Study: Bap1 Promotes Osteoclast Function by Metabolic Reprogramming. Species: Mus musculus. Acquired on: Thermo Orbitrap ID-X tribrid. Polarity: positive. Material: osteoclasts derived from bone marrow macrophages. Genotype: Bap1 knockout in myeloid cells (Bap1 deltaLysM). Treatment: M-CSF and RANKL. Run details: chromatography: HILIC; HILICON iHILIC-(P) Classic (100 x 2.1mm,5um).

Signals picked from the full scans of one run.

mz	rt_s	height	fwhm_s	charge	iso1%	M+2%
397.223	313	4.6e4	7	-	-	-
161.137	313	4.5e4	7	-	-	-
87.044	313	3.6e4	9	-	-	-
533.329	313	3.6e4	7	-	-	-
146.121	313	3.3e4	9	-	-	-
395.732	313	3.0e4	9	-	-	-
400.244	313	3.0e4	19	-	-	-
456.963	313	2.8e4	9	-	-	-
416.229	313	2.8e4	9	-	-	-
515.319	313	2.5e4	7	-	-	-
450.263	313	2.4e4	7	2	83	-
235.913	313	2.3e4	36	-	-	-
763.410	313	1.9e4	7	-	-	-
456.293	313	1.9e4	9	-	-	-
204.087	313	1.8e4	10	-	-	-
231.098	313	1.5e4	23	-	-	-
559.802	313	1.4e4	12	-	-	-
513.314	313	1.4e4	7	-	-	-
184.073	313	1.3e4	10	-	-	-
573.334	313	1.1e4	10	-	-	-
121.101	313	1.1e4	17	-	-	-
113.060	313	1.1e4	17	-	-	-
348.070	315	1.5e5	10	1	13	-
144.102	315	1.4e5	10	-	-	-
472.923	315	7.4e4	9	-	-	-
414.539	315	6.0e4	10	3	84	-
131.162	315	5.7e4	16	-	-	-
400.923	315	5.6e4	10	-	-	-
438.908	315	5.2e4	10	-	-	-
470.309	315	5.0e4	10	1	28	-
224.992	315	4.2e4	9	-	-	-
910.923	315	3.9e4	12	-	-	-
257.161	315	3.8e4	10	-	-	-
306.941	315	3.5e4	10	-	-	-
503.319	315	3.5e4	10	-	-	-
248.032	315	3.4e4	28	-	-	-
532.890	315	3.4e4	9	-	-	-
610.912	315	3.1e4	10	-	-	-
179.049	315	2.6e4	14	-	-	-
626.871	315	2.4e4	9	-	-	-
